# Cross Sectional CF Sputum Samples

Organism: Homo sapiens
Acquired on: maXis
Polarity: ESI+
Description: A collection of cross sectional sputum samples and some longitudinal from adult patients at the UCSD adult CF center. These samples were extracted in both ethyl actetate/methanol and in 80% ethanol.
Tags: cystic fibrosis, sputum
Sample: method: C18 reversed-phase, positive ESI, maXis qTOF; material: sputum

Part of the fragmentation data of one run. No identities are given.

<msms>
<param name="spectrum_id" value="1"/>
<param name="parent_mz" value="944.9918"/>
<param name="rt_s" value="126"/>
<mzs>135.0042 150.9783 267.1089 308.1457 315.1642 487.1341 580.0885 617.1747 626.0760 638.9646 663.0659 672.8788 677.6933 719.9917 730.8389 743.6146 759.9384 808.7575 830.4684 862.9578 930.2734 944.9938</mzs>
<intensities>42 29 23 27 30 25 30 27 24 22 23 32 35 25 28 25 30 31 25 40 23 100</intensities>
</msms>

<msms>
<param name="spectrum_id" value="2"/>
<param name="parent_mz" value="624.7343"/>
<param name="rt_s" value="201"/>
<mzs>147.0763 148.0630 162.9582 176.0831 185.0577 218.0816 229.1207 259.0939 260.1279 263.0150 272.1783 312.3615 335.1567 424.3926 441.2027 450.1033 478.1076 485.4641 522.0483 574.1861 622.0271 623.0323</mzs>
<intensities>8 7 8 8 8 7 9 9 7 8 7 7 7 8 8 8 8 9 8 7 100 18</intensities>
</msms>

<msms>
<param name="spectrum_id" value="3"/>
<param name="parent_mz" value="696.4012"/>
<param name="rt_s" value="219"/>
<mzs>112.0889 120.0808 138.0463 160.0437 161.0430 168.0626 180.0567 191.0840 213.1516 256.1360 284.1664 337.1139 350.1171 350.1694 356.2140 407.2348 478.0440 486.5905 554.7803 557.2505 629.3436 696.3964</mzs>
<intensities>10 13 10 100 9 10 10 27 8 8 9 9 33 8 10 10 10 10 11 10 11 25</intensities>
</msms>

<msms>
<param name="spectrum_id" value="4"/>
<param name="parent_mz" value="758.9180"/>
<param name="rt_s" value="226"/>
<mzs>126.0523 155.0728 173.0944 187.1075 187.1541 188.1111 224.8741 245.0889 254.0912 288.1523 289.1618 392.1252 403.2415 442.0302 462.2463 509.2562 616.2590 625.3162 665.8636 686.9161 722.0211 749.3945</mzs>
<intensities>9 10 8 100 8 15 11 10 9 23 10 10 11 8 9 11 13 10 8 8 10 8</intensities>
</msms>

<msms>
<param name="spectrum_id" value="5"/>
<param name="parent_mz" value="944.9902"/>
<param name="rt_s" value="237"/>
<mzs>132.0703 143.0803 187.0752 242.1525 268.1173 297.0978 398.0925 448.8267 518.2449 601.2687 620.6965 690.0037 726.3325 754.3763 754.8241 766.8156 816.2208 818.3747 825.2073 830.3032 891.9168 944.9938</mzs>
<intensities>33 40 32 38 31 31 46 30 31 44 44 40 36 32 39 34 31 33 40 30 42 100</intensities>
</msms>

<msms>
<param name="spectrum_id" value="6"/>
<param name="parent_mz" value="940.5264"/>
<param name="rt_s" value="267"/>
<mzs>94.8807 135.0037 141.0639 230.1118 232.0912 281.1419 409.2954 413.2866 534.2276 552.9512 558.0299 569.7127 574.9201 642.0843 644.0049 659.2431 705.8737 731.9039 845.1702 862.8533 936.8946 940.5357</mzs>
<intensities>23 30 32 26 36 23 21 22 29 42 21 35 22 26 26 29 27 23 26 26 26 100</intensities>
</msms>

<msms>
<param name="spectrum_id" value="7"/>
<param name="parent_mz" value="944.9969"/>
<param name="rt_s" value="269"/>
<mzs>102.0566 112.0511 170.9640 176.0674 213.0966 229.1149 235.0982 243.1310 274.1201 582.9797 583.8680 586.9221 598.2843 637.9305 667.8356 675.7703 682.0271 722.8062 727.1309 749.7806 830.9963 944.9854</mzs>
<intensities>35 32 33 37 34 37 37 35 32 30 30 37 32 32 34 40 30 36 32 39 30 100</intensities>
</msms>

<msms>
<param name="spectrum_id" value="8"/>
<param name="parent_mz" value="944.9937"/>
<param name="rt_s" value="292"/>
<mzs>45.9745 121.0828 138.0557 140.0788 148.9604 160.0430 176.0674 199.1855 204.0850 258.0834 275.1117 287.9253 325.1878 371.1306 428.2263 442.2349 516.3008 603.2786 606.2655 695.7961 927.2816 944.9974</mzs>
<intensities>40 37 38 44 36 35 44 42 38 40 39 42 42 40 45 40 49 38 35 44 44 100</intensities>
</msms>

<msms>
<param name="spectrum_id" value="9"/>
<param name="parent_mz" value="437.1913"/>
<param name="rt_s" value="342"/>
<mzs>79.9887 135.0060 138.0488 165.0203 186.9068 224.8979 236.9744 244.2544 272.0802 280.9921 283.1522 293.1775 296.8787 306.9225 319.1616 337.0939 341.1227 376.2415 378.2106 396.0407 435.3229 437.1927</mzs>
<intensities>11 21 10 11 6 10 7 13 6 5 6 12 11 7 9 8 8 6 5 8 5 100</intensities>
</msms>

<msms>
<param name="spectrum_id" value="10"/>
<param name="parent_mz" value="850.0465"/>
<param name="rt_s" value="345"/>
<mzs>86.0942 107.0887 141.1041 197.1254 248.9117 269.1893 355.2394 358.0550 398.9934 415.2045 437.1455 437.1909 444.9816 454.7888 509.0992 572.9060 588.8696 666.3264 675.9669 682.8691 761.6008 807.9954</mzs>
<intensities>14 17 13 16 15 20 12 12 14 12 20 100 13 15 13 13 12 12 14 13 15 21</intensities>
</msms>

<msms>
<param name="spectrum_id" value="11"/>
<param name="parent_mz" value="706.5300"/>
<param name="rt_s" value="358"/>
<mzs>127.9610 130.9169 140.0671 164.1227 181.0506 183.9994 184.0717 185.0768 192.9584 229.0789 273.1700 293.0107 293.1230 294.1381 381.8417 382.8951 437.1980 440.9443 482.2071 511.9424 526.1902 703.3942</mzs>
<intensities>10 10 10 10 13 10 100 15 8 9 9 10 9 11 11 9 14 10 11 10 11 10</intensities>
</msms>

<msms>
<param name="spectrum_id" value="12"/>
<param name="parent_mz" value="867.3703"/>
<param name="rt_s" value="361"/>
<mzs>104.1165 129.1036 130.0517 135.0037 152.0135 243.1651 270.9698 293.1127 297.2041 340.2677 372.1960 433.1688 437.1826 445.1614 453.1659 454.1685 455.1657 456.1733 456.1995 573.8437 632.9497 832.9117</mzs>
<intensities>8 6 8 5 6 6 6 6 6 6 6 6 7 7 100 30 20 9 7 6 5 6</intensities>
</msms>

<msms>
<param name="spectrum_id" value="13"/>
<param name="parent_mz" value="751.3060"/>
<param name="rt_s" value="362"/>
<mzs>120.0766 129.1104 134.9991 146.9850 151.1520 164.0309 222.1607 266.1582 281.1354 337.1082 338.1064 363.2845 389.3024 394.8390 432.2094 437.1909 438.0770 438.1981 448.3005 663.0463 682.8686 687.4579</mzs>
<intensities>14 16 14 15 13 14 13 14 13 22 12 17 12 13 13 100 14 57 12 13 12 14</intensities>
</msms>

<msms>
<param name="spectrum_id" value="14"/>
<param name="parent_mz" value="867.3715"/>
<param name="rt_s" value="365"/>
<mzs>87.0542 121.0829 129.1082 226.1040 244.1364 250.0861 294.7419 318.0050 362.0345 382.9380 398.2554 416.1693 437.1956 438.4143 445.0573 451.6742 453.1666 454.1699 455.1684 455.2319 456.1703 544.7228</mzs>
<intensities>2 2 2 2 2 2 2 2 2 2 2 2 3 2 2 2 100 27 12 2 6 2</intensities>
</msms>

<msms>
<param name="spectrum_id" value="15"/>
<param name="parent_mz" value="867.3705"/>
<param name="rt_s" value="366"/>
<mzs>165.0023 225.0887 233.1191 258.1377 329.1935 408.8211 411.9057 415.2085 437.1963 451.8006 452.1895 453.1672 453.2282 454.1718 454.2302 455.1653 456.2087 466.2810 580.8746 624.9830 679.0713 770.5524</mzs>
<intensities>3 3 3 3 3 3 3 3 7 3 3 100 5 34 3 13 6 3 3 3 3 3</intensities>
</msms>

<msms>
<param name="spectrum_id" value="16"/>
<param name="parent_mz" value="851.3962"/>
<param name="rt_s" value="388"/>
<mzs>140.0718 159.1090 178.9996 194.0009 267.1744 337.9324 371.1845 389.9407 437.1931 438.1972 441.5124 451.2941 461.0037 507.7727 520.1794 545.0541 567.7602 593.9022 663.2361 785.0114 807.9995 809.0044</mzs>
<intensities>9 8 8 11 10 8 9 10 100 18 8 12 8 10 12 9 9 10 10 9 24 11</intensities>
</msms>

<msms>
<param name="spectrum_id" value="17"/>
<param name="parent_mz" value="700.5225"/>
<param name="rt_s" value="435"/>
<mzs>107.0865 111.0768 116.8721 123.1211 135.1214 139.9070 151.1176 168.0445 183.8778 184.0728 185.0786 271.9783 337.2714 338.2758 364.2599 415.0097 460.2478 517.4890 559.5220 561.5159 608.0578 639.8947</mzs>
<intensities>9 5 5 8 5 5 7 6 5 100 9 6 31 12 12 6 5 7 6 15 5 6</intensities>
</msms>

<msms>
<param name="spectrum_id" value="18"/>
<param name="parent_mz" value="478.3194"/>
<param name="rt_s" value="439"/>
<mzs>117.0183 127.0138 184.9767 189.0489 190.9945 197.1253 201.8053 204.9635 216.0580 233.0341 266.2814 275.8970 277.1763 300.9340 321.2068 327.0150 341.2106 341.3061 372.1883 411.0831 450.2766 478.3191</mzs>
<intensities>10 14 14 13 15 12 11 13 12 11 10 10 13 10 10 12 12 17 10 10 10 100</intensities>
</msms>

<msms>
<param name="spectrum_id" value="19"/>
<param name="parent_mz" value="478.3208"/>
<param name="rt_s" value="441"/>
<mzs>80.9498 99.0261 117.0161 127.0194 178.1173 246.8988 254.1606 261.0809 264.2382 270.2892 277.2753 329.1973 335.1602 391.2207 397.0417 405.2273 419.1749 434.2613 435.2675 436.2477 449.2812 478.3196</mzs>
<intensities>5 5 4 4 5 5 5 4 4 4 4 12 4 4 5 6 5 11 5 4 9 100</intensities>
</msms>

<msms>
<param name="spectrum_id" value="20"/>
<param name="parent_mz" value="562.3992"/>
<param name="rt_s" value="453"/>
<mzs>133.0912 133.9825 140.0648 147.1175 168.0628 169.0229 192.0400 224.8891 233.0251 264.0093 275.1911 276.0260 343.2261 366.8236 380.0028 415.2209 418.9152 420.2630 491.2547 499.4618 526.7788 562.4010</mzs>
<intensities>13 15 14 12 16 9 10 9 13 14 16 12 10 14 13 12 13 12 15 10 12 100</intensities>
</msms>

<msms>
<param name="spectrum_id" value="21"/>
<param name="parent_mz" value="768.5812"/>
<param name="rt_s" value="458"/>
<mzs>123.1146 158.0299 166.0688 177.1610 184.0737 185.9891 211.0354 270.9270 276.9379 316.9278 341.3065 361.2833 385.1814 492.6606 599.5047 601.5413 627.5317 628.5330 696.4567 744.4933 766.5466 768.5746</mzs>
<intensities>9 9 10 7 100 8 9 7 10 9 17 8 7 8 10 8 30 8 7 7 12 9</intensities>
</msms>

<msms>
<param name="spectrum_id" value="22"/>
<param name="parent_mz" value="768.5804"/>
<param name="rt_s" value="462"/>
<mzs>105.0701 125.0050 133.0992 146.9873 170.0064 184.0730 185.0762 196.8632 223.7964 285.9759 299.1713 341.3011 386.0017 386.0838 387.2956 395.3055 424.7701 547.8173 591.7147 625.5164 627.5360 628.5443</mzs>
<intensities>6 7 7 6 6 100 21 6 7 6 7 15 7 7 6 7 6 7 7 6 12 15</intensities>
</msms>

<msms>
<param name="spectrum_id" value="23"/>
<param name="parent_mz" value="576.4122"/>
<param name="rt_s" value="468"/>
<mzs>121.0259 162.0460 174.1366 183.9966 184.0855 214.0669 215.0569 226.0858 270.2764 274.0938 291.2471 296.2931 312.8466 344.2208 347.1962 352.0729 439.4967 490.3822 491.3820 531.8594 546.3473 576.4149</mzs>
<intensities>15 14 10 10 11 12 18 11 12 11 14 15 12 14 10 15 16 10 15 13 14 100</intensities>
</msms>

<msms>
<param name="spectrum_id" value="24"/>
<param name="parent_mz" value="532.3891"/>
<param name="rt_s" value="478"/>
<mzs>133.0636 140.1494 177.0262 185.0173 195.1126 200.9507 230.2477 246.8742 256.8172 270.0053 272.1327 272.8612 281.2188 284.8976 385.1740 413.2141 445.3172 453.0396 467.4451 474.3470 503.8293 532.3896</mzs>
<intensities>11 11 15 13 10 11 9 9 11 16 11 12 10 9 9 11 10 15 19 12 12 100</intensities>
</msms>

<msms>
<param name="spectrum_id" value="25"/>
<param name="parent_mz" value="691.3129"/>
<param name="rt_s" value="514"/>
<mzs>99.0538 157.1016 177.1106 184.0714 185.0715 186.0812 308.8125 315.3442 321.0639 337.1100 395.3047 424.2695 449.1758 488.5083 504.3507 509.4619 544.1374 551.4979 573.2811 608.4155 670.3209 691.3094</mzs>
<intensities>11 11 11 56 8 9 7 7 7 10 11 7 8 7 8 7 9 8 10 10 8 100</intensities>
</msms>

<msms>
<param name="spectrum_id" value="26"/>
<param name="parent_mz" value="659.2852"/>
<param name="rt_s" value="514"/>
<mzs>83.0504 89.0612 95.0879 128.1498 137.0623 174.9742 202.8627 221.0891 233.0369 270.2859 291.9292 316.2874 319.1753 354.3403 393.1772 415.1756 602.6287 638.3165 639.3229 647.0347 654.4637 659.2863</mzs>
<intensities>12 9 16 13 9 11 13 8 11 8 10 8 9 12 11 8 8 10 14 12 9 100</intensities>
</msms>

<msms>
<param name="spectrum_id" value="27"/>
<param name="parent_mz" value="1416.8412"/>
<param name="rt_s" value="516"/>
<mzs>96.1318 140.0645 184.0731 545.9150 659.3040 689.5645 758.5745 763.3674 779.5170 780.5474 781.3940 781.5487 782.5541 783.5579 784.5787 785.5003 790.5784 807.5822 822.5306 838.4887 840.5061 883.5707</mzs>
<intensities>7 5 5 5 7 5 7 6 6 100 6 48 12 7 19 5 9 5 6 5 5 5</intensities>
</msms>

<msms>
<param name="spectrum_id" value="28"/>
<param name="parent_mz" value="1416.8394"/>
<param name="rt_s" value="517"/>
<mzs>140.0788 500.6528 612.3993 679.8382 754.5511 758.5679 759.5722 767.1736 774.4421 778.2583 780.3948 780.5522 781.5540 781.6491 782.5606 784.5865 785.5977 789.5566 795.5952 796.5150 875.5596 907.4971</mzs>
<intensities>10 9 7 6 6 9 9 7 6 8 8 100 46 9 11 26 18 8 12 7 7 9</intensities>
</msms>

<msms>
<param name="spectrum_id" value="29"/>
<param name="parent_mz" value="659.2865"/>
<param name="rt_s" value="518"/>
<mzs>97.0775 133.0820 138.0581 175.1323 183.1455 184.0760 186.0788 264.2643 284.1130 338.0528 503.1378 504.0434 508.2877 531.4150 553.2507 582.2534 583.2461 584.2607 639.3123 640.3160 644.4391 659.2869</mzs>
<intensities>7 6 4 5 5 6 6 5 5 6 4 5 5 5 5 11 17 7 5 6 5 100</intensities>
</msms>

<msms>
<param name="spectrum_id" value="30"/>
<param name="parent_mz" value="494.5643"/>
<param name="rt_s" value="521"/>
<mzs>151.0103 175.1507 178.0220 184.0748 239.9181 242.2855 251.0426 252.0515 271.3134 272.9925 277.9514 295.2437 307.1078 307.1628 324.3425 326.1314 363.1685 383.1868 399.7919 424.4052 436.1112 494.5665</mzs>
<intensities>9 10 11 14 10 14 28 21 18 9 8 10 12 8 9 12 31 8 13 10 11 100</intensities>
</msms>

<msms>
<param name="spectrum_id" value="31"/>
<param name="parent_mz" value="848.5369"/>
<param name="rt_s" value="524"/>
<mzs>92.0309 124.0870 146.9839 184.0757 185.0784 293.9811 396.0287 488.4253 512.5359 554.2749 669.3210 721.4736 725.5417 780.5511 780.7390 781.5529 781.7002 782.5564 791.5853 794.5234 808.0032 808.9988</mzs>
<intensities>18 13 17 32 12 13 15 13 13 13 16 21 14 100 14 28 13 15 21 16 16 13</intensities>
</msms>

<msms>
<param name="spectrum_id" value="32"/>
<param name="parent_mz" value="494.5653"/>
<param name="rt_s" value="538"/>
<mzs>111.0622 167.0103 184.0721 242.2793 251.0425 270.3084 271.3199 272.1654 297.2280 299.2432 307.1105 363.1661 364.1821 381.1970 381.3018 391.1150 414.3461 419.2242 422.4785 441.2113 489.3176 494.5642</mzs>
<intensities>12 9 10 12 12 11 10 10 12 8 13 10 9 9 8 12 8 10 8 9 11 100</intensities>
</msms>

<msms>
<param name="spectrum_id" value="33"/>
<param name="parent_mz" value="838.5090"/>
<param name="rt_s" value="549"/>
<mzs>86.0997 175.0901 184.0748 277.2160 320.3344 561.4821 575.5078 597.4814 598.5031 599.4684 655.5328 656.4899 721.4791 722.4692 780.5485 781.5447 782.5054 782.5587 784.5834 785.5776 834.6140 838.5165</mzs>
<intensities>29 12 100 12 11 13 15 11 11 11 12 13 26 16 56 42 20 16 20 11 15 13</intensities>
</msms>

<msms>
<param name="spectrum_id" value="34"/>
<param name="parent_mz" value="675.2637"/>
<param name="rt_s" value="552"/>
<mzs>99.0302 113.0846 155.0257 171.1487 184.0736 200.9507 230.1241 365.1312 386.1500 387.1858 392.1615 407.1380 408.1404 410.1246 411.0650 425.1428 427.1512 567.6083 600.2457 602.4052 635.5181 675.2621</mzs>
<intensities>12 15 13 12 31 11 11 11 14 13 12 53 19 14 11 14 14 13 16 11 13 100</intensities>
</msms>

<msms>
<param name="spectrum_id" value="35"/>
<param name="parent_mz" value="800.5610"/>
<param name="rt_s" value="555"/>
<mzs>86.0961 104.1118 114.9290 146.9834 150.0980 162.9558 164.0078 184.0753 185.0756 280.2628 337.0959 338.2758 363.2761 385.2736 427.2603 623.4954 744.4830 747.4949 757.5043 758.5197 780.6615 797.5352</mzs>
<intensities>15 23 15 44 17 18 43 100 16 15 16 16 14 16 17 20 23 24 25 15 16 27</intensities>
</msms>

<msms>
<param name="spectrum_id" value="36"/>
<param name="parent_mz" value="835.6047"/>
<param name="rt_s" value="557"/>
<mzs>146.9753 162.1067 184.0726 184.1071 185.0783 186.0678 207.9998 381.2551 441.1235 502.3264 522.3574 537.8774 647.5410 650.5391 659.6567 712.4485 721.4730 726.6484 765.5499 776.5897 780.5532 781.5480</mzs>
<intensities>8 7 100 7 11 7 7 8 7 7 6 6 8 8 6 7 18 7 7 7 50 10</intensities>
</msms>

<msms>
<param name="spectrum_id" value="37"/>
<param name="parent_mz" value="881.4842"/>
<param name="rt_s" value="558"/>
<mzs>86.0923 146.9799 184.0738 184.1179 226.9565 305.9799 306.9832 437.1703 471.1036 471.1527 472.1081 473.1031 474.0940 483.2463 556.8144 597.4788 608.2053 627.2844 721.4993 758.5649 780.5421 784.5818</mzs>
<intensities>12 11 100 10 10 27 15 10 51 16 11 26 13 12 14 14 11 11 12 10 17 11</intensities>
</msms>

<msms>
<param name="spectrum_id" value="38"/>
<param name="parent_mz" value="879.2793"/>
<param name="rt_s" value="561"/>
<mzs>166.1559 173.8665 184.0723 185.1092 262.2613 268.0015 273.2650 284.0007 305.9783 308.8617 311.3015 471.1035 472.1018 473.1005 474.0994 600.4898 721.4759 758.5679 806.5725 807.5623 808.1929 822.5180</mzs>
<intensities>10 8 46 8 9 10 9 12 38 9 12 100 22 77 11 11 12 11 16 10 8 9</intensities>
</msms>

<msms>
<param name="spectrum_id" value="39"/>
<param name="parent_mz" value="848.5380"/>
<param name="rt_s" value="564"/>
<mzs>81.0787 86.1002 98.9827 102.0920 123.0772 146.9841 184.0736 281.0888 419.2592 494.5735 597.4888 598.4783 677.2288 721.4770 725.5349 780.5483 780.6341 781.5540 782.5626 783.5543 785.4792 788.5398</mzs>
<intensities>20 22 21 20 19 63 34 17 17 18 34 30 17 58 20 100 17 65 20 29 18 33</intensities>
</msms>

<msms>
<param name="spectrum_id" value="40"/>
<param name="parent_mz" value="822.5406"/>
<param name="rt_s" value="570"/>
<mzs>86.0962 153.1014 171.1151 184.0727 185.0793 186.0771 200.1233 307.9930 350.2036 409.1393 550.8833 685.5526 754.5389 763.5092 766.5386 766.5806 767.6152 783.5145 806.5558 807.5729 819.6169 822.5330</mzs>
<intensities>12 10 10 100 20 10 11 12 10 11 11 11 10 10 11 20 11 10 15 11 20 20</intensities>
</msms>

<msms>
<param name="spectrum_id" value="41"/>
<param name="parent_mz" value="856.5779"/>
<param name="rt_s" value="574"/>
<mzs>174.9456 184.0734 185.0741 297.9758 306.0038 460.1546 500.5551 516.2559 575.4926 675.5226 719.4648 757.2021 788.5656 789.5737 791.5467 792.4866 794.4913 796.5310 797.5256 846.0842 854.6917 856.5875</mzs>
<intensities>8 100 7 8 8 8 9 7 10 9 9 8 15 8 8 9 8 20 13 8 8 21</intensities>
</msms>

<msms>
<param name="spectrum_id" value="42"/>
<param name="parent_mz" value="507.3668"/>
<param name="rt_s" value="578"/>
<mzs>95.0958 99.0796 210.1441 212.1227 216.1895 242.3010 251.1181 254.2500 256.2950 271.3199 273.1009 281.3003 285.1023 290.2168 367.3261 374.2121 419.2738 449.3912 463.8717 489.1462 493.7955 507.3640</mzs>
<intensities>39 53 35 62 36 35 36 100 37 43 47 46 39 36 40 35 39 46 38 40 54 85</intensities>
</msms>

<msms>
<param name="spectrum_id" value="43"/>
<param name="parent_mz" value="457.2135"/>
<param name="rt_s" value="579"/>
<mzs>58.0072 109.0997 129.0336 146.0560 175.1401 182.0840 211.1077 219.0990 220.0914 231.0839 232.2215 233.0068 244.0928 245.1009 245.9473 246.1019 246.1406 247.1104 332.1576 335.1533 351.1522 372.1384</mzs>
<intensities>13 12 11 14 12 15 15 11 24 11 11 12 11 12 16 100 11 44 12 13 16 11</intensities>
</msms>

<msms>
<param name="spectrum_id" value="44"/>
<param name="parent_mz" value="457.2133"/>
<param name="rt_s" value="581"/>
<mzs>132.0475 140.0623 150.0615 165.0892 185.1039 196.0829 217.0878 246.1024 247.1086 247.2366 247.9154 248.1283 249.1689 272.1491 352.3604 354.2061 378.1178 435.1321 436.4850 454.4582 455.2637 455.5098</mzs>
<intensities>15 12 13 11 13 11 12 100 24 15 11 15 11 13 10 12 10 11 12 12 12 12</intensities>
</msms>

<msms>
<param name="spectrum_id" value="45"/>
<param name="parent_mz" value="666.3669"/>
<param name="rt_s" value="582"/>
<mzs>138.0581 182.7879 192.1208 193.1102 193.1434 195.1098 241.2100 243.1682 271.2059 272.2278 279.1179 335.1748 367.3224 397.0678 453.1114 509.1818 510.1875 565.2490 566.2416 621.3046 622.3127 645.2822</mzs>
<intensities>14 13 13 14 18 12 12 12 19 12 27 15 18 14 15 27 15 25 14 100 19 12</intensities>
</msms>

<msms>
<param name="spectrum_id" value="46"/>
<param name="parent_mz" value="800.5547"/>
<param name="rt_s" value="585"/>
<mzs>125.0543 164.0072 167.9815 179.1217 181.1093 184.0743 361.2743 387.2973 413.2667 456.8384 463.2184 475.1783 601.5330 621.4894 628.5460 679.4648 757.5142 757.5388 780.5587 796.5214 797.5367 800.5568</mzs>
<intensities>13 36 14 13 13 100 13 13 16 14 20 13 21 21 13 15 29 28 15 32 22 18</intensities>
</msms>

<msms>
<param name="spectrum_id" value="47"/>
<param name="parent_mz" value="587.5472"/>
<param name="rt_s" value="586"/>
<mzs>138.9049 141.9910 152.8946 166.0971 184.8930 190.0178 247.0522 272.2967 284.8104 291.2202 300.8513 361.1839 375.2012 382.9133 393.3513 421.2415 442.2852 473.3518 519.2683 528.4087 585.5510 587.5504</mzs>
<intensities>10 9 9 16 7 9 12 8 11 12 9 10 15 10 7 11 9 10 12 10 8 100</intensities>
</msms>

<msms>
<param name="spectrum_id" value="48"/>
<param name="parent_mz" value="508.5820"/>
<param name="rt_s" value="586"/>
<mzs>123.1279 133.0980 151.1447 155.0901 169.1081 184.8876 207.0864 214.0059 250.2181 254.0659 257.2730 279.1889 282.2865 282.3099 283.1723 302.0041 305.0552 307.1141 318.9237 337.1251 381.1932 508.5803</mzs>
<intensities>15 12 12 9 9 10 10 10 11 11 13 12 23 11 12 15 10 11 15 12 10 100</intensities>
</msms>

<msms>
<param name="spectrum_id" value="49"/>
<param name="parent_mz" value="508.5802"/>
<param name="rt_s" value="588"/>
<mzs>111.1210 137.0673 141.1609 147.0115 163.1514 167.1030 176.1098 227.0287 254.2436 254.2848 256.3054 282.2901 299.3123 337.2167 408.1828 426.4147 466.4919 470.7306 492.5557 506.4165 506.7208 508.5784</mzs>
<intensities>12 10 8 9 9 13 11 10 8 10 12 9 12 10 10 9 10 12 10 10 8 100</intensities>
</msms>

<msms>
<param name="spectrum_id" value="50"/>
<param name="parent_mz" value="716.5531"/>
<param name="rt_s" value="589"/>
<mzs>99.0797 101.0004 104.0071 109.0956 124.9990 149.1321 159.0840 161.9172 184.0739 184.1236 265.2505 280.2964 306.2836 306.3241 314.2834 337.2749 338.2834 417.3140 528.9852 575.5173 577.5225 578.5244</mzs>
<intensities>9 8 9 8 9 8 9 8 100 8 9 9 14 8 8 30 17 8 9 10 23 12</intensities>
</msms>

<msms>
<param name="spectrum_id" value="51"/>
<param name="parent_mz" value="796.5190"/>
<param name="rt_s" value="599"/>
<mzs>90.9773 123.1167 124.9992 147.9792 184.0736 185.0756 269.1693 358.7770 375.2621 442.2426 625.4990 629.5674 655.5449 657.5081 659.6048 757.5105 761.6653 780.5410 792.5939 793.5915 794.5026 796.5250</mzs>
<intensities>4 4 6 4 100 12 3 4 3 4 4 3 3 4 4 5 3 4 5 4 7 32</intensities>
</msms>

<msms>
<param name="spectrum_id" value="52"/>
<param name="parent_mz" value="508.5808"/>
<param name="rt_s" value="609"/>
<mzs>153.1209 161.0783 163.0015 184.0695 184.8876 195.9688 197.0975 211.1482 241.0773 254.2448 256.2982 270.3190 282.2766 283.2693 283.3065 305.1664 345.9641 382.3293 407.9817 464.2273 506.2506 508.5811</mzs>
<intensities>12 11 7 8 13 7 8 7 8 7 9 10 7 8 8 8 7 8 8 8 8 100</intensities>
</msms>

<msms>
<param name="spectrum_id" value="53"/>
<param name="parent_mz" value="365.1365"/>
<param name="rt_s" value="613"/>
<mzs>90.9794 120.0788 154.0743 156.9025 189.9986 198.0838 209.1339 213.0154 225.0917 230.1391 240.1306 252.8727 258.1474 259.1640 282.1696 306.1255 318.1360 331.1694 357.7955 365.1350</mzs>
<intensities>53 61 51 57 45 29 51 42 100 90 54 29 53 42 65 45 48 96 60 49</intensities>
</msms>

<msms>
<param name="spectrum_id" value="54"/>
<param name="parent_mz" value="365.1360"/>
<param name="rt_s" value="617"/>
<mzs>90.9773 118.9725 131.0715 156.0495 158.9634 162.0485 162.9988 184.0963 184.8901 196.9857 235.1234 273.0383 275.8903 303.1449 319.2821 324.1526 325.1770 325.2307 346.1302 348.9503 350.1731</mzs>
<intensities>95 78 72 65 58 74 51 68 100 51 69 67 63 52 81 52 44 57 65 91 69</intensities>
</msms>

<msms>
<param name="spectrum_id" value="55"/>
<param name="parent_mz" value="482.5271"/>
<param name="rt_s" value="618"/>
<mzs>85.1010 121.0696 167.0257 168.0368 179.0764 180.0594 184.8820 185.0226 203.1460 223.0592 240.2660 244.8417 258.2815 267.1188 269.2935 283.2690 285.8175 286.3100 366.3094 464.5222 466.5157 482.5272</mzs>
<intensities>15 15 16 13 13 16 17 15 13 13 17 13 13 14 18 13 13 13 13 13 13 100</intensities>
</msms>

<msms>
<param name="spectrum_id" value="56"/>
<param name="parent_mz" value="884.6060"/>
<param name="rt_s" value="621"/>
<mzs>118.0831 169.0332 184.0723 206.0893 217.0996 227.2024 290.0918 305.9796 361.2747 365.1162 384.2735 387.2744 440.0391 485.2021 569.4382 615.7347 741.5649 816.1249 816.3691 816.6929 880.5061 884.6068</mzs>
<intensities>6 7 7 7 8 7 6 6 6 8 7 8 7 8 7 9 6 7 7 7 6 100</intensities>
</msms>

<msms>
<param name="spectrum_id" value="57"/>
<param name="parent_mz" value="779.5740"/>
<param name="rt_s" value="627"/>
<mzs>95.0880 109.1058 133.0957 146.9802 149.1351 184.0729 203.1772 210.1469 269.2262 361.2758 387.2836 389.3129 390.2721 390.3046 414.7589 418.2987 597.4815 598.4835 639.6007 721.4824 733.5004 776.5496</mzs>
<intensities>18 16 16 27 25 100 16 16 28 34 33 32 22 25 15 22 32 24 16 35 18 24</intensities>
</msms>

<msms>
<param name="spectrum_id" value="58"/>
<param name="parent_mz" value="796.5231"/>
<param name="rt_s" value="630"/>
<mzs>104.1084 105.0639 125.0011 144.0999 164.9258 167.9819 184.0736 185.0775 222.8809 224.8711 227.1973 280.1664 395.8391 437.1955 440.2809 471.2738 477.9039 658.5241 734.4827 740.5507 757.5129 796.5154</mzs>
<intensities>15 13 14 13 13 13 75 14 36 15 16 13 14 14 13 14 14 15 13 15 16 100</intensities>
</msms>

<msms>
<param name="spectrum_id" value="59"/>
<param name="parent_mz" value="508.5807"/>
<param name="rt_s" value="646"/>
<mzs>87.9821 127.1505 132.9857 146.9149 162.0486 184.8903 192.9611 194.0229 202.0031 226.0172 226.9563 242.2453 242.8490 256.2589 302.7990 345.0476 382.3311 406.1246 421.2210 489.0495 505.2803 508.5785</mzs>
<intensities>7 7 8 7 8 8 8 7 7 9 8 7 9 13 7 8 7 7 7 8 7 100</intensities>
</msms>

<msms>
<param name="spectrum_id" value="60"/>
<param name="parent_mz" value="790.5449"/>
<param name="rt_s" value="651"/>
<mzs>83.0270 123.0815 133.0911 151.1446 173.1490 184.0788 191.1675 193.8678 254.0467 323.2597 374.1082 382.9182 413.3027 471.3339 575.0583 722.5539 723.4957 723.5536 724.5638 745.5370 786.5954 788.4981</mzs>
<intensities>13 11 11 11 11 18 14 16 12 11 13 12 12 11 12 100 10 37 25 14 10 16</intensities>
</msms>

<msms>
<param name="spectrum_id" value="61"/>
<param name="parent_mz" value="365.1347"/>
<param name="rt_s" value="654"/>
<mzs>90.9769 160.0404 162.0459 171.0159 172.1251 174.1234 184.8820 216.9178 227.1841 229.0455 246.1062 252.1397 284.2971 300.1309 309.1167 320.9038 329.1428 349.2103 363.2341</mzs>
<intensities>100 51 30 36 71 37 74 72 86 76 70 63 66 70 57 46 39 64 38</intensities>
</msms>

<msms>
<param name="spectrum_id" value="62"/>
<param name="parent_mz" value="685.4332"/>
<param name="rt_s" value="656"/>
<mzs>79.0545 97.1029 117.0892 151.1464 190.0176 194.0504 194.1390 199.1679 216.9236 221.0803 243.9436 264.2683 283.2657 352.8938 355.1829 376.8506 391.9525 425.7368 604.7487 647.0906 654.9472 685.4337</mzs>
<intensities>12 9 12 10 11 9 9 9 11 9 14 16 10 9 10 9 9 9 10 10 12 100</intensities>
</msms>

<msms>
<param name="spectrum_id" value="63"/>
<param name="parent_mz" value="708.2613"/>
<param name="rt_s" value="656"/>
<mzs>190.0121 216.9178 249.1467 289.1610 328.9733 347.2516 387.1580 404.8314 419.1832 463.9784 553.3718 663.4484 667.2359 668.2431 669.2373 670.2383 670.3033 671.2352 682.1306 685.2390 687.2642 708.2585</mzs>
<intensities>15 9 8 9 8 10 12 10 10 9 9 9 100 40 32 29 9 19 8 17 10 35</intensities>
</msms>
